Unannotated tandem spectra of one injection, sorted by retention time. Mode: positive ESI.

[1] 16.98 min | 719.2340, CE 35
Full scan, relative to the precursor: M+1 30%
strong (>30%): 279.069 379.207 565.802 602.960 659.262 677.092
medium (5-30%): 703.522

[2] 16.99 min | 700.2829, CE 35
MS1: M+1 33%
strong (>30%): 522.269 530.703 536.177 562.037 572.558 604.972 685.049
medium (5-30%): 362.086 444.110 535.226 570.439 598.084 674.990

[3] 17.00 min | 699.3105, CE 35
strong (>30%): 515.589 526.359 537.087 554.366 570.281 583.640 634.505

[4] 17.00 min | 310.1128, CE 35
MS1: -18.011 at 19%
strong (>30%): 130.019 291.291 292.046
medium (5-30%): 118.043 164.031 180.186 181.028 264.023 273.218 293.058 300.789
weak (<5%): 119.091 140.016 161.129 178.957 193.038 213.008 219.939 234.115 238.111 245.044 247.270 250.172 266.144 268.854 273.969 286.824 301.835

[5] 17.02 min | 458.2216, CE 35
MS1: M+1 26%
strong (>30%): 250.135 329.155
medium (5-30%): 258.122 259.061 288.144 295.158 319.147 323.940 326.008 338.130 359.417 386.407 396.304 399.381 411.359 412.207 413.313 427.922 440.019
weak (<5%): 179.203 205.193 269.214 278.103 285.136 297.107 334.788 339.211 379.122 394.980 422.252 427.045 449.363

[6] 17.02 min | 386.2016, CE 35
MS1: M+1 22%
strong (>30%): 279.978 294.999 323.938 339.960 341.931 368.294
medium (5-30%): 115.056 144.992 182.086 187.920 203.174 207.184 233.930 257.074 258.820 270.229 305.823 314.368 319.682 322.885 344.957 350.000 358.060 369.261 377.440
weak (<5%): 173.206 254.752 299.209 325.147 356.327 366.328

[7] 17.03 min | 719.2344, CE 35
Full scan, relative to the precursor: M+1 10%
strong (>30%): 321.054 503.939 558.285 559.361 675.128 677.103
medium (5-30%): 623.435

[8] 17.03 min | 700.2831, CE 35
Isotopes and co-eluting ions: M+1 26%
strong (>30%): 361.266 598.292 671.740
medium (5-30%): 532.225 573.319 640.148 666.063

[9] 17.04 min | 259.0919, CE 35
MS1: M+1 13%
strong (>30%): 129.985 131.030
medium (5-30%): 171.022 242.179
weak (<5%): 213.932

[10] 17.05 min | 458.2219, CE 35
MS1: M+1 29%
strong (>30%): 250.146 258.748 294.980 325.818 329.087 412.083
medium (5-30%): 216.776 264.728 285.201 324.314 339.298 340.338 361.880 376.950 396.405 413.059 413.913 434.807 436.974 440.073 443.323
weak (<5%): 144.872 178.191 208.966 246.212 248.192 273.254 282.807 317.187 330.320 369.048 386.061 394.672 441.287

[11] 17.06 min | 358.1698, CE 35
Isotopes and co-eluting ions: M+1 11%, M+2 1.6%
strong (>30%): 259.824 295.201 296.050 313.053 341.326 342.122
medium (5-30%): 208.833 258.855 294.111
weak (<5%): 114.919 132.954 150.054 163.115 167.046 209.909 226.148 227.163 231.021 241.051 315.316 318.362

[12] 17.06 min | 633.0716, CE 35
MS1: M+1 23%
strong (>30%): 331.030 459.845 503.982
medium (5-30%): 483.997 503.093 565.035
weak (<5%): 292.009 426.061 441.061 499.141 602.972

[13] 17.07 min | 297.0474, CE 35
strong (>30%): 167.921 251.060 255.865 268.982 279.180 281.169
medium (5-30%): 169.116 237.027 273.763 276.708
weak (<5%): 103.908 134.004 140.127 147.194 202.180 207.102 212.234 219.272 223.274 232.194 243.152 253.019 253.942 258.952 261.203 264.913 295.163

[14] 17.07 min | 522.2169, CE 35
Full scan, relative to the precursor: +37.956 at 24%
strong (>30%): 181.975
medium (5-30%): 165.086 393.125
weak (<5%): 302.070 314.210 363.339 504.784

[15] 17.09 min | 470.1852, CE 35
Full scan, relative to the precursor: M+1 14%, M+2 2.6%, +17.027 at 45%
strong (>30%): 337.992 341.164
medium (5-30%): 208.956 244.017 262.274 295.062 314.721 378.137 409.064 424.258 425.801 452.254
weak (<5%): 259.167 279.172 291.937 292.846 296.143 365.122 366.073 381.904

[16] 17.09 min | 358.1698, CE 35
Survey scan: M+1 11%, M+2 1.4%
strong (>30%): 295.152 296.047 313.021 341.853
medium (5-30%): 208.906 209.995 242.069 258.812 259.843 294.352 340.307 341.112
weak (<5%): 114.933 115.922 151.106 179.970 226.212 278.207 315.078 331.011

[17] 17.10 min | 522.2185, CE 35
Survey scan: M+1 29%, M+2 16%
strong (>30%): 182.058
medium (5-30%): 165.012 342.813 393.140
weak (<5%): 360.005 391.901

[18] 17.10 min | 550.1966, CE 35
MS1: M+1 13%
strong (>30%): 311.191 350.308 388.125 403.166 405.884 420.682 421.312 504.612 532.051
medium (5-30%): 377.131 514.927 533.534

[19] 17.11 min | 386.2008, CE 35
strong (>30%): 257.147 295.055 323.879 341.891 368.000
medium (5-30%): 130.134 181.946 185.046 189.845 192.888 200.083 206.070 224.206 229.184 280.183 282.297 287.902 298.177 300.059 305.906 314.134 314.744 321.952 337.950 339.933 343.083 344.362 350.201 358.117 363.034 366.063
weak (<5%): 170.993 194.216 208.234 270.130 345.060

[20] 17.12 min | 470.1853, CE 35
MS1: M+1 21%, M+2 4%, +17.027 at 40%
strong (>30%): 261.967 337.956 341.057
medium (5-30%): 226.023 244.006 258.992 261.104 291.925 294.984 339.948 358.290 380.373 424.090 434.411 451.307 452.092
weak (<5%): 162.892 182.087 208.933 216.081 245.235 249.890 258.066 274.240 290.362 332.091 335.133 339.018 342.017 395.328 426.147

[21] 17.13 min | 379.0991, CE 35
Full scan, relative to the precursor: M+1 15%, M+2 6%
strong (>30%): 201.000 219.082 251.037 337.069 362.212 363.089
medium (5-30%): 234.033 246.930 247.978 249.050 263.973 275.114 306.136 319.069 320.999 334.141 336.190 344.911
weak (<5%): 118.053 129.091 206.893 214.094 216.149 231.276 252.204 260.218 261.202 276.933 288.149 290.904 301.194 343.999 348.044 363.739

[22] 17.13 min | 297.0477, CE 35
strong (>30%): 167.982 251.061 269.030 278.952 281.239
medium (5-30%): 115.074 217.971 220.929 234.862 237.028 241.815 252.170 252.982 256.038 260.136 261.182
weak (<5%): 104.040 129.056 137.072 140.093 157.147 165.021 182.108 186.065 187.027 200.795 209.097 225.099 232.231 267.103 273.990 287.162

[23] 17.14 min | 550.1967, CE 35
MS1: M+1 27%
strong (>30%): 421.020 452.091 508.358 531.914
medium (5-30%): 207.908 262.033 314.313 348.315 404.926 415.664 430.054 513.846 533.377

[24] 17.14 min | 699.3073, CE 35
strong (>30%): 434.659 569.471 617.770 625.059 653.201 662.398
medium (5-30%): 365.120 376.444 509.716 609.204

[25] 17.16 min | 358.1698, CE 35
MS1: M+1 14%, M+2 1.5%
strong (>30%): 324.901 342.926
medium (5-30%): 127.071 162.958 179.931 198.022 258.712 288.898 295.093 295.904 297.093 306.913 314.208 324.134 341.859
weak (<5%): 144.954 259.722 294.091 313.219

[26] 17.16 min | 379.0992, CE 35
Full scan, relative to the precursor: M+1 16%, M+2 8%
strong (>30%): 247.120 305.278 361.163
medium (5-30%): 129.098 181.001 233.129 250.027 285.024 287.967 291.277 316.079 318.967 334.281 342.111 360.029 369.319
weak (<5%): 146.826 173.174 182.170 239.137 245.272 263.171 267.274 267.886 270.893 271.950 273.126 275.043 276.957 289.145 302.320 306.253 307.050 329.844 333.270 346.016

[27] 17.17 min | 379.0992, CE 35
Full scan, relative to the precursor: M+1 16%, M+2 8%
strong (>30%): 201.067 219.025 251.159 336.044 363.095
medium (5-30%): 130.106 247.100 275.016 276.967 290.842 305.214 306.158 318.213 319.055 334.176 335.081 337.022 345.169 362.053
weak (<5%): 231.086 252.070 261.211 263.124 266.965 278.193 282.897 293.328 306.798 315.688 333.274 339.032 340.301 353.129

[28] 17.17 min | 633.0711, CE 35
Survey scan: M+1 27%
strong (>30%): 331.129 503.840
medium (5-30%): 290.215 403.082 453.081 470.248 586.720 589.300
weak (<5%): 225.178 329.159 365.159 367.290 440.447 452.280 457.284 496.765 526.818 560.708 597.333

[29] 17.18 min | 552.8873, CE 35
strong (>30%): 423.089
medium (5-30%): 182.200 290.230 317.219 371.965 379.127 388.290 405.093 421.055 424.194 456.273 534.169
weak (<5%): 210.833 277.117 298.055 360.085 370.941 380.178 404.138 417.910 438.364 463.056 479.267 487.735 503.199 517.241 536.590

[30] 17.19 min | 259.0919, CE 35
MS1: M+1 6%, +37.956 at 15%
strong (>30%): 129.957

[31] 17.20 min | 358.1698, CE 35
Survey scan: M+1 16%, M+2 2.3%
strong (>30%): 324.909 342.321 343.050
medium (5-30%): 179.987 289.031 294.332 296.027 296.977 306.882 313.891 324.102 341.265
weak (<5%): 127.013 144.930 163.071 198.043 256.201 276.154 276.905 288.202

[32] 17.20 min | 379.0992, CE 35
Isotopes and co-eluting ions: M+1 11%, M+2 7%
strong (>30%): 247.118 305.171 360.102 361.176
medium (5-30%): 181.085 200.837 215.873 233.100 245.303 246.186 249.929 272.908 288.120 289.182 306.120 316.123 317.032 321.224 332.919 348.133 362.209
weak (<5%): 118.055 186.172 217.230 219.178 259.030 267.934 271.240 274.180 275.044 302.971 307.207 318.207 333.930 349.281 366.108

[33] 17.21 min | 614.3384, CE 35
strong (>30%): 283.169 434.326 436.146 444.194 453.050 484.991 542.210 550.285
medium (5-30%): 271.003 410.382 441.006 459.414 478.948 482.494 505.372 516.087 517.521 521.474 524.105 526.568 551.541 568.573 597.058

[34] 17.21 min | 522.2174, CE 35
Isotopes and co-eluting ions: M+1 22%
strong (>30%): 182.103 395.109
medium (5-30%): 164.983
weak (<5%): 183.084 344.299 361.895 394.064

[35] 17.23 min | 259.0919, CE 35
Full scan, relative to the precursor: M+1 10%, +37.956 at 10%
strong (>30%): 129.968

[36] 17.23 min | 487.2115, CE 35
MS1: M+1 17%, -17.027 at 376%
strong (>30%): 146.920 441.006
medium (5-30%): 313.325 352.973 358.051 381.867 396.890 401.022 405.073 415.323 425.232 427.251 456.459 459.202 464.667 469.085
weak (<5%): 181.169 286.107 295.031 296.252 296.973 440.147 471.304

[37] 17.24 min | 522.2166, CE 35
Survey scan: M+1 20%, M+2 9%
strong (>30%): 182.125 395.114
medium (5-30%): 165.036
weak (<5%): 183.198 184.103 361.884 365.154 393.709 492.901 505.597

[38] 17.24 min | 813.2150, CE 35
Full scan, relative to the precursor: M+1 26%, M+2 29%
strong (>30%): 684.477

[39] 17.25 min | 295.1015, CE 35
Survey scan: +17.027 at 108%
strong (>30%): 97.063 114.963 133.002 144.970 241.094 259.094 277.128
medium (5-30%): 121.007 126.977 139.170 174.867 179.160 204.955 213.041 214.143 216.991 223.084 238.949 248.961 250.119 251.115 254.001 265.103 267.192 272.071 276.187 286.131
weak (<5%): 86.936 154.134 168.995 173.081 187.076 210.956 228.960 266.272 279.217

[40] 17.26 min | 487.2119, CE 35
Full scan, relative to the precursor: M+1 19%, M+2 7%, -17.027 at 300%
strong (>30%): 147.010 440.866
medium (5-30%): 241.047 278.022 308.106 311.147 313.354 357.334 358.099 376.132 383.285 396.827 401.283 413.311 421.235 469.117 481.693
weak (<5%): 138.087 172.004 238.149 254.141 269.187 277.091 295.974 324.068 355.315 362.799 424.893 425.884 443.198 459.378

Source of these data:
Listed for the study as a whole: Petroselinum crispum, blank sample
Instrument: LTQ-FT (Thermo Fisher Scientific)
Run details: tissue: root; treatment: cultivation shelf grown; cultivar: Paramount
Study: LC-MS analysis of parsley
